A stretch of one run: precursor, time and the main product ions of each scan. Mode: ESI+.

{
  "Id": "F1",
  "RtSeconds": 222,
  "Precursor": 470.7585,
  "ms2": [[86.1003, 26], [120.0824, 100], [136.0768, 23], [200.1420, 29], [201.1231, 19], [215.1385, 53], [233.1646, 51], [243.1339, 38], [248.1607, 19], [446.2590, 59]]
}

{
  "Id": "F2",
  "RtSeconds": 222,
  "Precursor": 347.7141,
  "ms2": [[86.1007, 29], [110.0741, 82], [178.1333, 29], [223.1550, 96], [224.1584, 14], [233.1384, 26], [251.1499, 100], [252.1510, 19], [302.1594, 28], [344.1690, 40]]
}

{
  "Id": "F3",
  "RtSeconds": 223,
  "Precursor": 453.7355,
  "ms2": [[120.0829, 33], [184.0728, 47], [185.0578, 34], [201.1233, 31], [202.0824, 50], [230.0761, 100], [281.1107, 29], [343.1595, 26], [417.2436, 72], [451.2274, 58]]
}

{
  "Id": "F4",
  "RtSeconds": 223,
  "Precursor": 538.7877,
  "ms2": [[120.0830, 100], [187.1062, 18], [197.1295, 16], [215.1395, 19], [233.1633, 90], [234.1655, 18], [261.1615, 40], [295.1650, 17], [474.2683, 34], [538.7883, 24]]
}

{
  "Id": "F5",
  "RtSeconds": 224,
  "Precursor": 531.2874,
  "ms2": [[120.0823, 14], [197.1268, 5], [215.1380, 100], [216.1414, 7], [245.1242, 5], [362.2054, 10], [424.2199, 10], [472.7482, 6]]
}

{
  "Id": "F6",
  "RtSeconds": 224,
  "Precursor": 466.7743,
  "ms2": [[120.0834, 21], [129.1048, 20], [136.0764, 25], [158.1198, 16], [169.0969, 16], [201.1236, 100], [202.1253, 28], [229.1154, 37], [261.1252, 21], [428.2847, 54]]
}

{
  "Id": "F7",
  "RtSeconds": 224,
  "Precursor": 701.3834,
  "ms2": [[136.0736, 16], [215.1382, 34], [377.1806, 20], [472.2470, 23], [490.2600, 22], [513.2570, 22], [698.5147, 20], [699.0911, 17], [699.3040, 22], [701.3769, 100]]
}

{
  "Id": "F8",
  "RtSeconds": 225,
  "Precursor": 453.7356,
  "ms2": [[120.0829, 38], [184.0718, 38], [185.0565, 32], [202.0823, 61], [230.0766, 100], [271.1748, 27], [281.1110, 30], [288.2015, 43], [417.2442, 66], [451.2277, 86]]
}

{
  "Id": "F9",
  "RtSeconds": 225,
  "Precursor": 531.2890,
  "ms2": [[120.0822, 12], [187.1457, 4], [215.1387, 100], [216.1414, 8], [350.6881, 4], [362.2050, 14], [424.2223, 4], [531.2830, 4]]
}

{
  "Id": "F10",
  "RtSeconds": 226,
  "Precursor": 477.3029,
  "ms2": [[86.1006, 15], [120.0811, 10], [155.0827, 11], [199.1807, 100], [200.1837, 11], [215.1385, 39], [227.1738, 61], [284.1219, 46], [369.2123, 12], [397.2066, 18]]
}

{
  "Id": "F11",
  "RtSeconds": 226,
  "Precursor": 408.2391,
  "ms2": [[120.0846, 18], [129.1035, 19], [183.1486, 27], [211.1452, 18], [237.1344, 34], [326.1712, 100], [327.1822, 25], [367.2456, 20], [373.2350, 18], [401.2269, 21]]
}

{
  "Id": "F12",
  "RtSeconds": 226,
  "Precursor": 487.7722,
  "ms2": [[86.1011, 10], [120.0814, 21], [199.1789, 15], [201.1197, 11], [215.1385, 100], [216.1429, 14], [242.1488, 12], [243.1311, 44], [362.2028, 11], [485.2777, 14]]
}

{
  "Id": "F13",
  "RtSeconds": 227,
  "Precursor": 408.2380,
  "ms2": [[104.0566, 17], [118.0925, 17], [120.0826, 47], [129.1046, 49], [183.1484, 70], [211.1459, 30], [242.1894, 20], [302.1740, 15], [326.1703, 100], [327.1679, 37]]
}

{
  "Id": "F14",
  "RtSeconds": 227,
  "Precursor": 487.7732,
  "ms2": [[86.1016, 26], [120.0826, 40], [129.1021, 24], [136.0793, 18], [197.1298, 24], [199.1828, 32], [215.1391, 100], [243.1330, 93], [245.1871, 24], [265.1165, 19]]
}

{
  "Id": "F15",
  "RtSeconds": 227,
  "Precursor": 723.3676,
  "ms2": [[185.1659, 49], [213.1618, 46], [247.1396, 19], [361.1795, 27], [474.2521, 30], [489.2729, 29], [703.3688, 24], [720.3964, 100], [721.3986, 96], [723.3663, 40]]
}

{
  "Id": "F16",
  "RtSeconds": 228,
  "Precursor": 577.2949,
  "ms2": [[159.0924, 28], [188.0706, 44], [205.0989, 52], [212.1360, 35], [231.1684, 49], [240.0988, 82], [295.1376, 32], [336.1350, 100], [371.1373, 39], [485.3066, 34]]
}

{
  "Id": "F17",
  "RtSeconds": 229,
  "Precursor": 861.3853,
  "ms2": [[159.0967, 1], [544.2916, 1], [631.2833, 1], [856.8777, 1], [858.3892, 1], [858.4810, 1], [859.3748, 1], [859.4357, 1], [859.8794, 1], [861.3853, 100]]
}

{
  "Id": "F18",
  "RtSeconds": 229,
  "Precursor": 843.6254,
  "ms2": [[205.0981, 9], [388.1014, 8], [473.1769, 11], [572.2288, 9], [573.2166, 9], [615.2797, 12], [640.2543, 8], [643.2463, 10], [644.2424, 8], [843.6201, 100]]
}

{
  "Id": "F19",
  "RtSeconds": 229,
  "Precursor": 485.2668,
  "ms2": [[86.1012, 19], [120.0836, 24], [129.1038, 17], [136.0789, 20], [197.1291, 22], [199.1803, 29], [215.1423, 45], [227.1723, 23], [243.1342, 100], [245.1877, 17]]
}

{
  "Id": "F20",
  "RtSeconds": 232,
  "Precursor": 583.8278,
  "ms2": [[136.0762, 44], [189.1262, 45], [200.1038, 29], [229.1511, 100], [324.1457, 70], [325.1497, 33], [496.3578, 37], [526.2852, 50], [581.6661, 36], [581.9993, 28]]
}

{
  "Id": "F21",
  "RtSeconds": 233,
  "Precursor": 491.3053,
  "ms2": [[86.1006, 27], [155.0824, 42], [203.1381, 82], [256.1284, 30], [263.1388, 54], [284.1227, 100], [383.2766, 45], [397.2114, 21], [468.3640, 43], [486.2500, 25]]
}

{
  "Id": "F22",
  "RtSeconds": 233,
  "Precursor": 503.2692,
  "ms2": [[197.0915, 45], [201.1225, 50], [214.1179, 49], [230.0771, 40], [288.1987, 38], [329.1436, 100], [379.1959, 38], [397.2047, 52], [417.2402, 45], [451.2268, 41]]
}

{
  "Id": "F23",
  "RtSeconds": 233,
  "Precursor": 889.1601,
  "ms2": [[843.1141, 37], [843.3732, 91], [843.6193, 100], [843.8757, 77], [844.1267, 61], [844.3726, 44], [844.6164, 26], [847.3538, 8], [861.8895, 8], [886.3604, 8]]
}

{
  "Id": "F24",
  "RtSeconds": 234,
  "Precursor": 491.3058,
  "ms2": [[86.1005, 41], [102.0577, 21], [155.0822, 33], [203.1392, 69], [256.1275, 20], [284.1233, 100], [383.2773, 44], [468.3645, 78], [469.3662, 20], [486.2529, 28]]
}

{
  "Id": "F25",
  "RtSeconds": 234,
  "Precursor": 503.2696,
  "ms2": [[169.0981, 30], [197.0916, 60], [201.1236, 31], [214.1197, 51], [230.0776, 39], [329.1433, 100], [397.2090, 48], [417.2411, 56], [451.2271, 35], [503.2667, 26]]
}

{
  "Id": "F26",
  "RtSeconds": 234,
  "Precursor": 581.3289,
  "ms2": [[203.1390, 68], [226.1190, 26], [233.1486, 40], [284.1202, 28], [390.2370, 25], [446.7830, 26], [486.2522, 39], [496.3593, 100], [497.3641, 28], [581.3265, 92]]
}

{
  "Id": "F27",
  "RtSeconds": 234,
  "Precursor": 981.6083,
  "ms2": [[215.1357, 2], [245.1906, 2], [495.2164, 2], [840.5549, 2], [843.3816, 2], [843.6215, 3], [861.6401, 4], [861.8854, 2], [872.3927, 2], [981.6056, 100]]
}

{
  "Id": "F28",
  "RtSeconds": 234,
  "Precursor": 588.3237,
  "ms2": [[120.0819, 59], [215.1387, 19], [231.0977, 43], [233.1652, 100], [234.1664, 22], [261.1577, 82], [344.1793, 60], [573.3321, 25], [574.3388, 27], [588.3168, 53]]
}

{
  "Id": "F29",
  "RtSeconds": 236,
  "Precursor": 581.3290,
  "ms2": [[86.1004, 47], [203.1397, 76], [284.1231, 37], [390.2396, 28], [446.7826, 26], [486.2559, 38], [496.3600, 100], [497.3612, 30], [579.7534, 26], [581.3309, 85]]
}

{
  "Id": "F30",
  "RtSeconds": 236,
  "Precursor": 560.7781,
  "ms2": [[223.1084, 80], [229.1538, 27], [231.1665, 26], [242.1490, 100], [243.1523, 28], [251.1026, 84], [355.2304, 32], [380.1432, 77], [398.1691, 82], [497.2368, 42]]
}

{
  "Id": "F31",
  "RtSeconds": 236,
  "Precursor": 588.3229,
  "ms2": [[120.0835, 58], [231.0971, 12], [233.1643, 100], [234.1666, 18], [261.1578, 45], [344.1792, 13], [460.2486, 19], [573.3336, 41], [574.3337, 12], [588.3212, 21]]
}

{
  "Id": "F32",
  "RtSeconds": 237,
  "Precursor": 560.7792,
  "ms2": [[120.0850, 24], [132.1055, 27], [223.1072, 100], [242.1519, 33], [251.1017, 62], [287.1412, 27], [355.2320, 26], [380.1443, 82], [398.1631, 52], [497.2298, 24]]
}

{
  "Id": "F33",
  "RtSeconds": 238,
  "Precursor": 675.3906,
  "ms2": [[171.0773, 33], [189.0878, 18], [243.1330, 22], [300.1179, 100], [318.1275, 98], [403.2185, 15], [413.2001, 16], [431.2113, 65], [432.2137, 15], [544.2965, 19]]
}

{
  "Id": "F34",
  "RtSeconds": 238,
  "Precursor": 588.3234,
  "ms2": [[120.0828, 36], [199.1796, 21], [227.1740, 18], [231.0980, 57], [233.1646, 100], [261.1583, 43], [344.1799, 60], [457.2644, 23], [573.3342, 33], [588.3234, 23]]
}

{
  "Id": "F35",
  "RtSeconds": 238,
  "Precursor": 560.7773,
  "ms2": [[132.1028, 23], [223.1082, 100], [231.1693, 32], [251.1024, 66], [287.1356, 20], [380.1456, 95], [381.1458, 18], [398.1654, 73], [493.2266, 31], [497.2332, 27]]
}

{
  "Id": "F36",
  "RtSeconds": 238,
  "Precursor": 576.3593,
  "ms2": [[129.1051, 5], [159.0928, 6], [201.1222, 4], [218.1495, 8], [284.1181, 5], [330.1649, 5], [331.2326, 7], [523.2096, 6], [538.3649, 11], [576.3585, 100]]
}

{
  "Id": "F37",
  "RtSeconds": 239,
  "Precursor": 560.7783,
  "ms2": [[132.1043, 37], [223.1087, 100], [224.1112, 18], [231.1695, 20], [251.1021, 71], [287.1351, 30], [380.1449, 87], [398.1653, 79], [493.2231, 19], [497.2318, 23]]
}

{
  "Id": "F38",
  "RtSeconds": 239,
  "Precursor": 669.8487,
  "ms2": [[120.0835, 100], [166.0861, 60], [227.1044, 34], [263.1362, 23], [313.1519, 97], [355.2689, 19], [513.7759, 36], [514.2761, 17], [539.2477, 45], [669.8547, 31]]
}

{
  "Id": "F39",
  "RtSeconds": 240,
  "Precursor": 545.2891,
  "ms2": [[120.0847, 41], [132.0830, 36], [159.0905, 41], [187.0861, 51], [215.1389, 30], [216.1140, 91], [229.1507, 32], [244.1070, 100], [270.1794, 62], [276.1364, 32]]
}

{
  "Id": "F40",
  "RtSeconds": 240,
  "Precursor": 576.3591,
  "ms2": [[120.0825, 20], [129.1050, 20], [159.0930, 38], [201.1244, 39], [229.1512, 15], [301.1609, 25], [318.1807, 36], [417.1500, 18], [445.1516, 22], [576.3592, 100]]
}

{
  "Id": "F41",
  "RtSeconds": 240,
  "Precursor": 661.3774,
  "ms2": [[101.0735, 23], [143.1201, 21], [171.1133, 29], [215.1389, 76], [248.1382, 11], [299.1700, 100], [300.1720, 16], [362.2078, 22], [415.2529, 18], [446.2370, 26]]
}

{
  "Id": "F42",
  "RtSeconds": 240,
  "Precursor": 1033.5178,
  "ms2": [[398.1690, 7], [497.2255, 10], [628.3254, 32], [629.3346, 22], [660.3795, 8], [741.4113, 20], [803.3539, 23], [902.4207, 16], [903.4257, 9], [1033.5242, 100]]
}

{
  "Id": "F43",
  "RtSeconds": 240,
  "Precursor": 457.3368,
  "ms2": [[86.1013, 98], [120.0830, 53], [129.1036, 37], [183.1479, 32], [184.0701, 37], [185.1640, 47], [199.1785, 78], [227.1754, 31], [230.0755, 100], [231.0816, 30]]
}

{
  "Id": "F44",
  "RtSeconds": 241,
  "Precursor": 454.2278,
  "ms2": [[86.1008, 23], [114.0578, 14], [120.0843, 29], [132.1030, 39], [202.0850, 21], [229.1542, 53], [230.0759, 100], [272.1606, 27], [277.1192, 16], [343.1591, 70]]
}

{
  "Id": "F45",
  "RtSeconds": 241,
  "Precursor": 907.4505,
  "ms2": [[272.1593, 26], [289.1881, 24], [343.1582, 100], [490.2308, 38], [565.3001, 28], [619.2791, 36], [759.3355, 27], [776.3508, 26], [890.4203, 30], [907.4499, 74]]
}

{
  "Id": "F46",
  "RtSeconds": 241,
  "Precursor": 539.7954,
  "ms2": [[118.0864, 20], [173.1280, 26], [212.1022, 23], [263.1383, 15], [297.1541, 100], [325.1502, 63], [325.1819, 23], [438.2353, 19], [453.2417, 37], [524.2844, 18]]
}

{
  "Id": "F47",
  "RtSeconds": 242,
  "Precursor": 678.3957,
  "ms2": [[120.0831, 66], [136.0814, 58], [199.1795, 64], [229.1500, 60], [263.1398, 100], [328.2159, 57], [618.7476, 53], [669.7021, 54], [675.1013, 87], [676.3724, 71]]
}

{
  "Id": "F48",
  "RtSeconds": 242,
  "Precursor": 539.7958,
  "ms2": [[118.0872, 18], [173.1281, 65], [189.1259, 18], [201.1225, 19], [212.1034, 27], [263.1380, 14], [297.1544, 100], [325.1518, 54], [325.1820, 28], [438.2368, 24]]
}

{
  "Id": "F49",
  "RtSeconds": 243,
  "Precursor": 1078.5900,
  "ms2": [[325.1873, 14], [438.2367, 18], [453.2440, 23], [641.3573, 100], [642.3613, 38], [754.4478, 10], [762.4133, 38], [763.4030, 15], [961.5188, 16], [1078.5959, 22]]
}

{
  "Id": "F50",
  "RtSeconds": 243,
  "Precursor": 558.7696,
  "ms2": [[215.1355, 18], [229.1542, 33], [242.1544, 15], [243.1382, 21], [314.1708, 29], [427.2531, 15], [500.2359, 13], [509.2404, 32], [550.2598, 14], [558.7698, 100]]
}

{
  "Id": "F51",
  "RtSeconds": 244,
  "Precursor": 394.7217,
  "ms2": [[86.1009, 29], [132.1039, 19], [145.1017, 35], [173.0925, 62], [197.1264, 21], [201.0857, 14], [243.1321, 22], [302.1318, 100], [303.1350, 18], [314.1720, 11]]
}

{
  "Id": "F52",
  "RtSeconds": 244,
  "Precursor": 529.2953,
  "ms2": [[86.1009, 58], [120.0851, 52], [129.1028, 36], [185.1320, 28], [201.1231, 36], [215.1382, 100], [230.0778, 48], [233.1471, 33], [398.2793, 45], [517.3359, 60]]
}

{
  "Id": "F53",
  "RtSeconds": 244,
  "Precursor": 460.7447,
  "ms2": [[120.0853, 45], [121.0876, 27], [166.0870, 34], [185.1343, 36], [202.0860, 50], [213.0493, 34], [213.1601, 27], [230.0783, 100], [281.1100, 38], [431.2559, 62]]
}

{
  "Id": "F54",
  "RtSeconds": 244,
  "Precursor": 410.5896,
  "ms2": [[86.1002, 17], [120.0831, 36], [155.0848, 17], [159.0918, 18], [203.0994, 18], [217.1332, 18], [263.1387, 100], [264.1445, 15], [301.1241, 16], [312.1382, 22]]
}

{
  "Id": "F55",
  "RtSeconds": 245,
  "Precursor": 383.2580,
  "ms2": [[83.0540, 42], [113.0600, 13], [158.1541, 12], [174.1521, 12], [186.1503, 14], [300.2178, 21], [301.2217, 14], [304.2099, 100], [304.7140, 46], [346.2216, 17]]
}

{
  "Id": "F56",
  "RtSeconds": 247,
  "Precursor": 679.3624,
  "ms2": [[217.1158, 12], [263.1387, 25], [349.1452, 16], [350.1718, 13], [415.2523, 12], [564.3178, 10], [677.3346, 12], [677.3970, 24], [677.8447, 11], [679.3668, 100]]
}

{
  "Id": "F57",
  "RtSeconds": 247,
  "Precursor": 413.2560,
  "ms2": [[136.0796, 27], [155.0814, 30], [199.1794, 45], [203.1406, 23], [227.1795, 32], [268.1609, 28], [284.1233, 100], [285.1235, 19], [397.2054, 35], [398.2113, 15]]
}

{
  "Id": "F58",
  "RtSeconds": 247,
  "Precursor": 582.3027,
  "ms2": [[120.0831, 54], [159.0940, 98], [173.1323, 44], [187.0894, 62], [219.1496, 54], [229.1566, 53], [246.1247, 66], [247.1421, 100], [274.1186, 32], [347.2313, 40]]
}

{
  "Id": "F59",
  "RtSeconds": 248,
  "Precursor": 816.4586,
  "ms2": [[272.1720, 22], [300.1690, 28], [315.1656, 22], [428.2503, 33], [501.2427, 23], [586.3304, 18], [596.3148, 21], [597.3179, 16], [614.3245, 25], [816.4598, 100]]
}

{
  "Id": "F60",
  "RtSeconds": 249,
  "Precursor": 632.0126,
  "ms2": [[129.1128, 8], [136.0769, 13], [215.1400, 10], [229.1164, 8], [229.1539, 11], [263.1401, 12], [270.1790, 8], [278.1569, 11], [554.3025, 8], [632.0141, 100]]
}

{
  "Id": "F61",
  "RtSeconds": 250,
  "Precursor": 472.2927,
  "ms2": [[84.0862, 43], [129.1061, 30], [136.0753, 100], [137.0773, 33], [147.1139, 62], [227.1789, 34], [229.1553, 32], [253.1665, 54], [278.1497, 39], [469.7991, 40]]
}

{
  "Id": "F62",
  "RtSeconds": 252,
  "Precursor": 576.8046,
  "ms2": [[120.0835, 54], [219.1487, 100], [220.1530, 15], [247.1426, 38], [300.1561, 13], [417.2440, 10], [476.2133, 10], [564.3085, 31], [565.3202, 11], [576.8033, 24]]
}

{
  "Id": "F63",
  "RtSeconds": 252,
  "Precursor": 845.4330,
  "ms2": [[231.1727, 9], [276.1333, 10], [415.2593, 35], [416.2602, 10], [562.3274, 20], [843.1346, 16], [843.3899, 38], [843.6315, 40], [843.8771, 28], [845.4370, 100]]
}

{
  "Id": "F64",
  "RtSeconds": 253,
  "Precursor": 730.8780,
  "ms2": [[187.1448, 25], [215.1376, 13], [226.1191, 17], [372.1876, 11], [504.2795, 100], [505.2802, 35], [567.3043, 25], [571.3444, 15], [728.4014, 11], [730.8727, 21]]
}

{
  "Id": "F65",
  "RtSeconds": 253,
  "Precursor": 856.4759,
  "ms2": [[629.3104, 34], [686.3701, 17], [765.1151, 14], [773.9377, 13], [852.3655, 17], [853.4127, 15], [853.6483, 13], [854.4339, 16], [854.7796, 20], [856.4771, 100]]
}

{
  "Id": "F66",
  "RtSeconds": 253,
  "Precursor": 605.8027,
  "ms2": [[120.0826, 100], [166.0861, 36], [201.1197, 11], [227.1010, 21], [227.1723, 11], [229.1608, 10], [313.1515, 22], [345.1432, 13], [428.2817, 17], [446.1901, 11]]
}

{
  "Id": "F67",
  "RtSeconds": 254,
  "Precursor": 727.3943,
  "ms2": [[187.1440, 100], [188.1475, 15], [215.1392, 58], [216.1432, 6], [229.1537, 5], [330.1669, 11], [426.1932, 8], [653.2905, 5], [694.0512, 5], [727.3954, 23]]
}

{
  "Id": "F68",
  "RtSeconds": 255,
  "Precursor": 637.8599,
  "ms2": [[120.0836, 26], [219.1510, 71], [243.1325, 22], [247.1433, 93], [360.2260, 29], [460.2478, 25], [543.7953, 36], [544.3034, 25], [579.3122, 36], [637.8575, 100]]
}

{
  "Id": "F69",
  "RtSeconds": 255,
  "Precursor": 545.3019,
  "ms2": [[143.1196, 18], [166.0870, 21], [171.1128, 27], [185.1652, 40], [213.1587, 41], [270.1801, 100], [279.1686, 11], [336.1898, 14], [355.2686, 49], [383.2629, 36]]
}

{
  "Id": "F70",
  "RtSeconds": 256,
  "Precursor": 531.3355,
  "ms2": [[157.0988, 23], [171.1216, 16], [187.1441, 100], [188.1483, 22], [199.1807, 16], [215.1398, 32], [227.1756, 15], [269.1327, 15], [286.1366, 14], [357.1725, 16]]
}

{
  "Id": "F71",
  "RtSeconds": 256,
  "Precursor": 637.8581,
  "ms2": [[120.0827, 38], [219.1497, 76], [247.1437, 100], [248.1466, 30], [460.2492, 33], [489.2685, 28], [543.8005, 24], [573.3322, 42], [579.3174, 28], [637.8531, 66]]
}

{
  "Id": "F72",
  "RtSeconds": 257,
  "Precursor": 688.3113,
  "ms2": [[104.0543, 37], [132.0822, 29], [159.0932, 100], [160.0948, 31], [187.0873, 23], [240.0959, 55], [295.1366, 30], [301.1523, 41], [318.1843, 38], [371.1347, 33]]
}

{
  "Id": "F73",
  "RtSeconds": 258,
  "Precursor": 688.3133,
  "ms2": [[159.0932, 100], [240.1003, 47], [290.1295, 31], [301.1545, 57], [318.1267, 23], [318.1783, 38], [371.1357, 50], [529.2162, 17], [530.2284, 16], [557.2156, 48]]
}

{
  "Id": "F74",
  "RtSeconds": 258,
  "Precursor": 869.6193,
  "ms2": [[132.1063, 22], [453.2430, 22], [694.2094, 24], [754.7487, 22], [780.1859, 23], [823.3842, 22], [850.0452, 25], [862.4034, 31], [865.6024, 25], [869.6093, 100]]
}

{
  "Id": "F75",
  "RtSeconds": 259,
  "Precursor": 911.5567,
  "ms2": [[229.1669, 11], [442.2692, 15], [483.2945, 12], [553.2947, 17], [570.3217, 25], [655.4205, 14], [665.3962, 14], [683.4075, 100], [684.4112, 51], [911.5612, 22]]
}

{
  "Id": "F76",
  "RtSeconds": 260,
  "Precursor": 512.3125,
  "ms2": [[86.1013, 58], [102.0588, 65], [203.1356, 100], [243.1318, 46], [258.1018, 47], [269.1440, 43], [284.1208, 60], [487.2580, 57], [509.2440, 90], [510.3754, 63]]
}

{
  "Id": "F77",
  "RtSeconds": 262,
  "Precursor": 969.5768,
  "ms2": [[187.1110, 11], [316.1659, 12], [512.2778, 11], [547.2859, 70], [548.2877, 21], [644.2493, 11], [743.4039, 38], [966.4921, 24], [967.4848, 10], [969.5801, 100]]
}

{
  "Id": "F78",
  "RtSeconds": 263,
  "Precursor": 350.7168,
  "ms2": [[86.1015, 18], [106.0674, 23], [114.0408, 52], [160.0428, 100], [173.0726, 16], [201.0652, 14], [201.1259, 78], [229.1190, 36], [315.1954, 12], [333.0903, 12]]
}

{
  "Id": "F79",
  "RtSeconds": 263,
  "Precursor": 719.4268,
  "ms2": [[358.2109, 30], [359.1741, 68], [440.2855, 32], [458.2405, 32], [472.2574, 74], [473.2611, 30], [571.3194, 100], [572.3370, 32], [717.4216, 26], [719.4242, 73]]
}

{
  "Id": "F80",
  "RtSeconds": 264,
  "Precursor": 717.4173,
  "ms2": [[229.1521, 38], [246.0922, 44], [341.2187, 23], [359.1732, 84], [360.1727, 19], [458.2394, 23], [472.2589, 89], [473.2649, 20], [571.3281, 100], [572.3301, 19]]
}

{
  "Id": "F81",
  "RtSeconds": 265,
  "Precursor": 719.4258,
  "ms2": [[229.1541, 51], [246.0903, 71], [359.1755, 100], [360.1767, 26], [440.2819, 37], [472.2588, 82], [543.3374, 26], [571.3231, 90], [572.3302, 29], [719.4310, 26]]
}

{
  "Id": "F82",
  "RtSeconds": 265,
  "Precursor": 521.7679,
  "ms2": [[86.1011, 19], [120.0818, 100], [121.0847, 21], [213.0876, 15], [229.1534, 16], [245.1318, 17], [249.1252, 18], [263.1379, 43], [267.1335, 15], [402.2205, 15]]
}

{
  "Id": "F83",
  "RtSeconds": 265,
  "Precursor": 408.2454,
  "ms2": [[86.0986, 17], [183.1131, 10], [197.1257, 23], [200.1398, 100], [213.0869, 18], [228.1333, 33], [231.0975, 24], [233.1993, 15], [341.2183, 16], [352.1598, 10]]
}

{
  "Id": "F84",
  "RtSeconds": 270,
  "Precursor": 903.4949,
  "ms2": [[342.2019, 18], [441.2743, 6], [442.2701, 10], [477.2651, 30], [478.2764, 10], [489.2676, 9], [588.3326, 19], [589.3395, 10], [677.3273, 7], [903.4919, 100]]
}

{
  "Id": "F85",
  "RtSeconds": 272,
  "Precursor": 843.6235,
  "ms2": [[120.0811, 82], [477.2408, 54], [576.2953, 72], [680.3430, 100], [746.4189, 68], [759.9059, 62], [760.3992, 57], [840.4539, 54], [841.4357, 91], [843.6144, 98]]
}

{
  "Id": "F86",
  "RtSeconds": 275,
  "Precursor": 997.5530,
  "ms2": [[215.1468, 10], [291.1240, 9], [352.9930, 9], [410.2196, 8], [487.2607, 9], [743.1667, 10], [778.8697, 9], [845.7212, 9], [928.1934, 8], [997.5507, 100]]
}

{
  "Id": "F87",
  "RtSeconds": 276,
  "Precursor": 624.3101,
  "ms2": [[185.1655, 20], [187.1438, 6], [201.1260, 5], [213.1600, 12], [247.1111, 100], [248.1162, 6], [501.2587, 8], [540.0005, 8], [622.0245, 64], [624.3188, 5]]
}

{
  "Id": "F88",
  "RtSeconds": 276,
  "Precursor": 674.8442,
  "ms2": [[137.0825, 9], [173.1299, 17], [263.1395, 100], [264.1341, 9], [284.1561, 8], [302.1706, 9], [546.3218, 9], [632.0811, 9], [660.3109, 10], [668.3242, 9]]
}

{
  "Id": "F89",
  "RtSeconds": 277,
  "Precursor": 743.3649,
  "ms2": [[104.0550, 13], [246.0909, 32], [333.1199, 25], [435.1769, 11], [462.1783, 13], [480.1879, 13], [564.3130, 28], [733.8546, 12], [734.3575, 11], [743.3629, 100]]
}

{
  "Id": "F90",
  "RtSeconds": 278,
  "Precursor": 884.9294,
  "ms2": [[120.0859, 17], [229.1530, 40], [363.1561, 39], [539.3110, 13], [784.3862, 19], [796.8923, 28], [832.3974, 19], [832.9152, 17], [844.1143, 15], [884.9256, 100]]
}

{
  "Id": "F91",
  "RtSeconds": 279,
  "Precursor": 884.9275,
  "ms2": [[101.0754, 13], [177.0880, 14], [363.1465, 14], [658.2100, 13], [677.9406, 13], [703.8577, 16], [707.6754, 13], [796.8942, 15], [832.3994, 21], [884.9246, 100]]
}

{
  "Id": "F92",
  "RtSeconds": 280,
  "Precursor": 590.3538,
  "ms2": [[200.1404, 41], [201.1244, 38], [212.1031, 83], [228.1306, 42], [229.1187, 60], [341.2166, 69], [342.2018, 69], [440.2774, 49], [442.2636, 100], [443.2638, 38]]
}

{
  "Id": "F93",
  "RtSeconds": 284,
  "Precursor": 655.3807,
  "ms2": [[246.0912, 45], [325.1829, 28], [359.1711, 100], [425.2422, 20], [442.2622, 81], [443.2661, 25], [472.2567, 54], [509.2726, 23], [571.3243, 27], [572.3275, 20]]
}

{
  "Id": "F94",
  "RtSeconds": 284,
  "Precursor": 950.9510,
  "ms2": [[414.2133, 8], [601.2518, 8], [818.5640, 8], [862.4127, 10], [883.5285, 8], [891.0377, 9], [947.7755, 9], [948.4430, 8], [948.5057, 11], [950.9470, 100]]
}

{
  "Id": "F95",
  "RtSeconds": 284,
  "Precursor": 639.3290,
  "ms2": [[129.1036, 17], [228.1367, 14], [229.1547, 100], [260.2018, 19], [261.1569, 22], [263.1337, 15], [306.1547, 16], [562.6220, 22], [613.3107, 19], [618.3588, 14]]
}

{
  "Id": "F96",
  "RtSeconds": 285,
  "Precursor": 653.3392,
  "ms2": [[212.1031, 42], [246.0896, 70], [325.1855, 50], [359.1721, 89], [425.2405, 27], [442.2631, 100], [472.2595, 78], [509.2704, 21], [543.3329, 29], [571.3229, 78]]
}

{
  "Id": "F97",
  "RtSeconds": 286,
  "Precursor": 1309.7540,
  "ms2": [[571.3306, 6], [739.4371, 24], [740.4333, 11], [868.4967, 13], [869.4953, 10], [933.5188, 7], [1117.5465, 6], [1306.5449, 7], [1307.7272, 12], [1309.7528, 100]]
}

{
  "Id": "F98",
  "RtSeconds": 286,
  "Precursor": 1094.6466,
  "ms2": [[351.2531, 8], [381.2447, 8], [438.2753, 10], [439.2877, 9], [781.4485, 12], [866.4966, 27], [867.4942, 14], [868.5016, 11], [922.3015, 8], [1094.6416, 100]]
}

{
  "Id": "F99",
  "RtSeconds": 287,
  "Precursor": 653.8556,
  "ms2": [[212.1081, 23], [246.0888, 47], [325.1877, 36], [359.1734, 80], [442.2662, 70], [443.2646, 31], [458.2397, 46], [472.2589, 100], [473.2526, 30], [571.3232, 49]]
}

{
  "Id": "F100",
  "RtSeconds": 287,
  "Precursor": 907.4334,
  "ms2": [[276.1195, 24], [333.1176, 10], [519.7166, 12], [720.8420, 11], [734.3664, 11], [841.3709, 10], [853.1421, 11], [904.9467, 18], [905.4279, 11], [907.4400, 100]]
}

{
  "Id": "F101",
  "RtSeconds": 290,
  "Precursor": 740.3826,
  "ms2": [[120.0852, 75], [201.1200, 62], [217.1326, 100], [616.3406, 71], [722.5439, 67], [723.1466, 81], [723.3412, 63], [736.3262, 69], [737.1347, 60], [737.4019, 87]]
}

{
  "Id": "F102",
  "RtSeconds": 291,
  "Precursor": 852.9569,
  "ms2": [[288.1333, 19], [346.1938, 56], [614.7997, 18], [680.3792, 20], [688.3880, 20], [736.9023, 40], [737.4085, 23], [808.0148, 22], [809.0623, 18], [852.9495, 100]]
}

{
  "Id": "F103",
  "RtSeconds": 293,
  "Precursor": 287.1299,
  "ms2": [[109.1036, 5], [152.0697, 5], [165.0706, 84], [166.0789, 100], [167.0808, 17], [183.0862, 5], [201.0457, 38], [202.0439, 4], [203.0464, 22]]
}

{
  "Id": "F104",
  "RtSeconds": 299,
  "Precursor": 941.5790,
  "ms2": [[86.1046, 13], [213.0883, 11], [743.8317, 9], [770.8774, 10], [791.8577, 12], [842.6656, 10], [845.6919, 9], [880.0942, 10], [928.7096, 13], [941.5834, 100]]
}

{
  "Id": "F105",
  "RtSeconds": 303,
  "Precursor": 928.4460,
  "ms2": [[86.0980, 17], [210.0893, 19], [289.2295, 17], [781.3257, 18], [906.4801, 20], [919.1093, 21], [924.0023, 34], [924.9947, 19], [926.5188, 20], [928.4438, 100]]
}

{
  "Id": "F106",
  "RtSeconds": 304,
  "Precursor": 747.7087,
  "ms2": [[246.0921, 28], [435.1698, 35], [462.1825, 19], [480.1863, 20], [660.0025, 18], [703.3705, 32], [704.3558, 17], [741.3846, 21], [741.6865, 23], [747.7085, 100]]
}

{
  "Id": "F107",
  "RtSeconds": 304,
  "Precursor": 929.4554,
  "ms2": [[127.1220, 7], [345.2134, 6], [566.3290, 8], [827.9201, 8], [853.8779, 6], [870.5189, 6], [892.3934, 10], [926.5226, 8], [927.6759, 7], [929.4584, 100]]
}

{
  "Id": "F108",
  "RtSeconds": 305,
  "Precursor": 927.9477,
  "ms2": [[267.1292, 30], [508.6803, 30], [682.3546, 29], [776.7904, 34], [799.8810, 40], [852.8044, 29], [906.4588, 31], [925.2238, 34], [926.2245, 34], [927.9510, 100]]
}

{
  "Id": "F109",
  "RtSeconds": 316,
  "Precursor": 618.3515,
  "ms2": [[185.1718, 51], [186.1694, 67], [213.1648, 65], [231.1693, 100], [234.1214, 80], [446.7360, 54], [451.7630, 54], [503.2595, 90], [512.2333, 64], [598.2666, 55]]
}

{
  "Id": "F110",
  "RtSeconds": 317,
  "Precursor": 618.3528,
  "ms2": [[86.1004, 51], [213.1502, 88], [231.1716, 100], [283.1104, 39], [373.1594, 59], [379.1840, 45], [390.1766, 42], [504.2846, 38], [505.8793, 39], [547.8636, 40]]
}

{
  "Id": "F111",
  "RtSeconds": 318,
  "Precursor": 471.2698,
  "ms2": [[247.1303, 100], [248.1332, 18], [249.1389, 6], [250.1714, 6], [265.1394, 12], [265.1651, 6], [291.9277, 4]]
}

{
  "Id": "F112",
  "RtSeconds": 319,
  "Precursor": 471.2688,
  "ms2": [[194.0937, 4], [225.1445, 4], [247.1284, 100], [248.1321, 14], [249.1353, 6], [265.1389, 17], [266.1432, 6], [364.8211, 5], [383.0168, 4], [417.2288, 4]]
}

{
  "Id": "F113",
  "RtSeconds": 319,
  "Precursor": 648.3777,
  "ms2": [[129.1060, 13], [229.1514, 100], [412.0966, 17], [428.2451, 13], [469.1159, 21], [470.1279, 15], [470.2533, 14], [510.2499, 11], [645.1511, 63], [646.1506, 49]]
}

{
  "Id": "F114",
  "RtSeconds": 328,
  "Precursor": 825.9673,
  "ms2": [[234.1291, 29], [262.1204, 28], [306.1503, 19], [434.2403, 100], [435.2545, 19], [519.2164, 63], [547.3268, 30], [646.3882, 32], [647.4010, 19], [825.9693, 71]]
}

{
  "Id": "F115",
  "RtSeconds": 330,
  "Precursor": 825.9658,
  "ms2": [[262.1166, 30], [390.1741, 35], [434.2424, 100], [519.2142, 27], [547.3235, 62], [646.3903, 37], [647.3957, 31], [759.4783, 32], [779.3745, 29], [825.9635, 92]]
}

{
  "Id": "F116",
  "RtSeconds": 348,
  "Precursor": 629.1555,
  "ms2": [[197.0394, 5], [431.1236, 5], [435.1093, 11], [453.1230, 100], [454.1258, 27], [629.1523, 27]]
}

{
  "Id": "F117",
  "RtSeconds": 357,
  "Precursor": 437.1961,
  "ms2": [[133.0730, 4], [159.0781, 4], [184.0746, 3], [190.0525, 7], [191.0711, 3], [193.0863, 7], [244.9052, 3], [273.9907, 3], [363.2497, 3], [437.1960, 100]]
}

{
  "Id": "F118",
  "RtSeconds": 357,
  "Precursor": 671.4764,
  "ms2": [[129.1061, 69], [130.1072, 14], [138.0582, 13], [186.1269, 100], [437.1994, 14], [453.3476, 13], [548.4265, 21], [566.4353, 55], [567.4319, 22], [671.4670, 44]]
}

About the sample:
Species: Homo sapiens
MS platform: maXis
Preparation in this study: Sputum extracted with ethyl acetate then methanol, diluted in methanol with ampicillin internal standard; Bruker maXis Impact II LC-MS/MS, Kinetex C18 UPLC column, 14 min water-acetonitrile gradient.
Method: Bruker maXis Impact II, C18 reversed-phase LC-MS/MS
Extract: ethyl acetate and methanol
Clinical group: cystic fibrosis
Material: sputum
Project: Longitudinal CF Sputum Samples
